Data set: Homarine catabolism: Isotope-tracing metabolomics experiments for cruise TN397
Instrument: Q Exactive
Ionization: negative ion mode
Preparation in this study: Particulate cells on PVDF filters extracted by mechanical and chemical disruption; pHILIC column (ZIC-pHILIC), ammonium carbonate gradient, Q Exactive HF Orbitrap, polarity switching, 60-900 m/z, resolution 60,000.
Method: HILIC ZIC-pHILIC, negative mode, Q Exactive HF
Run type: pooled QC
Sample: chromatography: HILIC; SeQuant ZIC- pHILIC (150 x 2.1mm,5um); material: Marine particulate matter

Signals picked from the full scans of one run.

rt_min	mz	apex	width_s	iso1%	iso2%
24.01	61.0174	4.0e5	6	-	-
24.01	110.0237	2.4e5	25	-	-
24.01	163.0506	6.1e4	47	-	-
24.02	61.0088	2.2e5	38	-	-
24.02	116.0342	1.4e5	21	-	-
24.02	92.0260	5.9e4	20	-	-
24.02	176.0571	5.5e4	39	-	-
24.02	207.9530	4.5e4	13	-	-
24.04	87.0269	5.9e4	23	-	-
24.04	61.0049	5.7e4	7	-	-
24.04	122.0431	5.4e4	15	-	-
24.04	198.0782	4.3e4	7	-	-
24.06	98.9657	4.0e5	16	-	-
24.06	120.0557	4.0e5	97	-	-
24.06	127.0139	1.3e5	23	-	-
24.06	206.0680	5.1e4	11	-	-
24.06	123.0078	4.9e4	33	-	-
24.06	195.0520	4.8e4	14	-	-
24.07	143.1069	2.1e5	91	-	-
24.07	181.0725	6.5e4	15	-	-
24.07	92.9588	5.7e4	9	-	-
24.07	232.0840	5.7e4	52	-	-
24.07	162.0779	4.9e4	23	-	-
24.07	115.0026	4.9e4	12	-	-
24.07	165.0491	4.8e4	9	-	-
24.07	114.0550	4.5e4	12	-	-
24.09	189.0414	7.1e4	18	-	-
24.09	61.0368	6.9e4	6	-	-
24.09	147.0555	5.4e4	7	-	-
24.09	185.0103	4.7e4	12	-	-
24.10	84.0444	5.0e4	7	-	-
24.12	94.9920	3.0e5	20	-	-
24.12	158.0463	5.4e4	8	-	-
24.13	93.0002	8.2e4	98	-	-
24.13	98.0430	4.9e4	9	-	-
24.15	228.0698	6.7e4	40	-	-
24.16	96.0080	5.6e5	4	11	-
24.16	138.9135	5.7e4	21	-	-
24.19	61.0088	1.9e5	19	-	-
24.19	138.0380	6.1e4	25	-	-
24.19	111.9880	5.3e4	18	-	-
24.19	157.0246	4.5e4	7	-	-
24.21	112.0142	1.4e5	76	-	-
24.21	112.0222	5.2e4	14	-	-
24.21	199.0621	5.1e4	37	-	-
24.21	220.0838	5.1e4	4	-	-
24.21	223.0834	4.4e4	6	-	-
24.22	61.0360	9.2e4	34	-	-
24.22	68.0242	5.8e4	8	-	-
24.24	85.0032	3.7e5	17	-	-
24.24	171.1384	7.8e4	63	-	-
24.24	207.0522	6.1e4	56	-	-
24.24	169.0612	5.6e4	21	-	-
24.24	198.0228	5.4e4	10	-	-
24.24	165.0663	4.4e4	7	-	-
24.26	112.9845	5.9e4	17	-	-
24.26	115.0059	4.3e4	5	-	-
24.27	214.0815	7.6e4	17	-	-
24.27	207.0884	7.0e4	31	-	-
24.27	147.0556	6.7e4	18	-	-
24.27	114.0298	5.6e4	19	-	-
24.27	101.9821	5.1e4	21	-	-
24.27	118.0135	4.8e4	9	-	-
24.29	81.0447	5.6e5	57	-	-
24.29	76.0028	3.6e5	33	-	-
24.29	94.0036	2.4e5	28	-	-
24.29	67.0289	2.3e5	78	-	-
24.29	138.0188	1.1e5	73	-	-
24.29	99.0440	5.1e4	21	-	-
24.29	227.0577	5.0e4	18	-	-
24.29	190.9182	4.3e4	13	-	-
24.30	133.9842	1.7e5	47	-	-
24.30	116.0343	1.5e5	18	-	-
24.30	126.0551	4.8e4	6	-	-
24.32	90.0185	7.4e4	41	-	-
24.32	184.0623	5.1e4	39	-	-
24.32	148.0144	4.5e4	26	-	-
24.33	166.0252	8.4e4	41	-	-
24.33	192.0775	7.0e4	24	-	-
24.33	103.0026	5.9e4	44	-	-
24.35	105.0448	4.9e5	76	-	-
24.35	84.0080	4.8e5	70	-	-
24.35	82.0399	4.6e5	41	-	-
24.35	102.0186	2.6e5	64	-	-
24.35	87.0189	2.5e5	75	-	-
24.35	137.0459	1.7e5	32	-	-
24.35	214.0802	7.4e4	16	-	-
24.35	217.0728	7.2e4	48	-	-
24.35	104.0343	5.2e4	7	-	-
24.36	157.1226	2.0e5	237	-	-
24.36	165.0410	1.0e5	69	-	-
24.36	172.0068	5.3e4	18	-	-
24.36	157.0247	4.8e4	8	-	-
24.38	176.0572	6.8e4	13	-	-
24.38	106.0160	6.2e4	23	-	-
24.38	110.0370	5.0e4	12	-	-
24.41	115.0390	2.9e5	92	-	-
24.42	76.9902	4.5e5	23	-	-
24.42	101.0346	2.8e5	84	-	-
24.42	121.0286	2.6e5	75	-	-
24.42	89.0233	2.1e5	93	-	-
24.42	129.0912	1.5e5	108	-	-
24.42	140.0344	7.2e4	46	-	-
24.42	129.0185	4.4e4	8	-	-
24.44	89.0134	2.1e5	76	-	-
24.44	61.0042	8.0e4	15	-	-
24.44	157.0114	6.5e4	103	-	-
24.44	124.0031	5.0e4	8	-	-
24.44	191.0933	4.4e4	6	-	-
24.44	165.0492	4.4e4	16	-	-
24.46	82.9598	8.0e4	66	-	-
24.46	103.0390	7.9e4	46	-	-
24.49	84.0273	2.2e5	77	-	-
24.49	93.0196	6.4e4	64	-	-
24.49	122.0713	4.8e4	19	-	-
24.49	219.0521	4.4e4	8	-	-
24.50	61.0166	5.3e5	11	-	-
24.50	88.0393	8.3e4	74	-	-
24.50	218.0682	5.5e4	33	-	-
24.50	138.9135	5.1e4	8	-	-
24.52	87.0440	3.7e5	99	-	-
24.52	61.0021	1.3e5	15	-	-
24.52	85.0283	1.3e5	72	-	-
24.52	96.9763	5.3e4	11	-	-
24.52	207.9530	5.2e4	13	-	-
24.52	114.0550	4.8e4	24	-	-
24.53	61.0174	2.9e5	13	-	-
24.53	71.0127	1.8e5	73	-	-
24.53	99.0553	7.2e4	77	-	-
24.53	109.0145	6.0e4	20	-	-
24.53	100.0223	5.5e4	25	-	-
24.53	219.0885	4.8e4	33	-	-
24.55	93.0335	3.1e5	82	-	-
24.55	101.0233	2.7e5	88	-	-
24.55	91.0389	7.9e4	76	-	-
24.55	165.0662	4.5e4	11	-	-
24.57	101.0597	2.6e5	107	-	-
24.57	123.0077	6.6e4	35	-	-
24.57	75.0188	6.4e4	15	-	-
24.57	127.0391	5.5e4	44	-	-
24.57	220.0838	4.9e4	6	-	-
24.58	87.0076	4.9e5	84	-	-
24.58	129.0548	1.2e5	85	-	-
24.58	117.0296	7.0e4	54	-	-
24.58	171.0405	6.0e4	42	-	-
24.58	70.0287	4.6e4	11	-	-
24.60	114.0186	5.5e5	62	-	-
24.60	82.0399	5.0e5	34	-	-
24.60	72.0079	4.2e5	73	-	-
24.60	118.0400	3.5e5	82	-	-
24.60	120.0193	3.2e5	75	-	-
24.60	98.0349	2.9e5	76	-	-
24.60	133.0510	2.3e5	25	-	-
24.60	135.0191	2.2e5	66	-	-
24.60	97.0032	2.2e5	64	-	-
24.60	135.0303	2.1e5	30	-	-
24.60	159.0304	9.8e4	30	-	-
24.60	207.0885	8.5e4	20	-	-
24.60	165.0775	8.2e4	40	-	-
24.60	228.0698	6.5e4	18	-	-
24.60	77.0134	6.4e4	60	-	-
24.60	217.0730	6.2e4	12	-	-
24.60	159.0404	4.8e4	26	-	-
24.60	184.0722	4.8e4	8	-	-
24.60	199.0621	4.7e4	17	-	-
24.61	123.0190	4.2e5	71	-	-
24.61	123.0554	3.9e5	96	-	-
24.61	94.0287	3.8e5	78	-	-
24.61	110.0237	3.0e5	53	-	-
24.61	128.0344	2.4e5	75	-	-
24.61	112.0394	2.3e5	58	-	-
24.61	112.0030	1.9e5	67	-	-
24.61	127.0139	1.8e5	51	-	-
24.61	96.0192	1.2e5	60	-	-
24.61	221.0679	7.6e4	32	-	-
24.61	80.0130	6.3e4	39	-	-
24.61	104.0343	6.1e4	19	-	-
24.61	84.0443	4.9e4	9	-	-
24.61	143.0353	4.6e4	20	-	-
24.63	115.0139	2.0e5	65	-	-
24.63	96.0318	8.5e4	73	-	-
24.63	192.0409	5.4e4	10	-	-
24.64	61.9883	6.9e4	24	-	-
24.64	143.0705	5.4e4	54	-	-
24.64	157.0611	5.4e4	11	-	-
24.66	142.0402	6.6e4	50	-	-
24.66	214.0806	6.4e4	27	-	-
24.66	87.0269	5.4e4	31	-	-
24.67	128.0456	7.7e4	21	-	-
24.67	97.0113	4.4e4	13	-	-
24.69	113.0233	6.6e4	36	-	-
24.69	174.9404	5.4e4	7	-	-
24.71	61.0362	9.1e4	27	-	-
24.71	112.0268	4.8e4	52	-	-
24.71	91.0306	4.5e4	8	-	-
24.72	129.0296	3.0e5	64	-	-
24.74	143.0453	1.5e5	70	-	-
24.74	61.0040	6.9e4	10	-	-
24.74	106.0161	6.2e4	16	-	-
24.75	83.0001	8.4e4	29	-	-
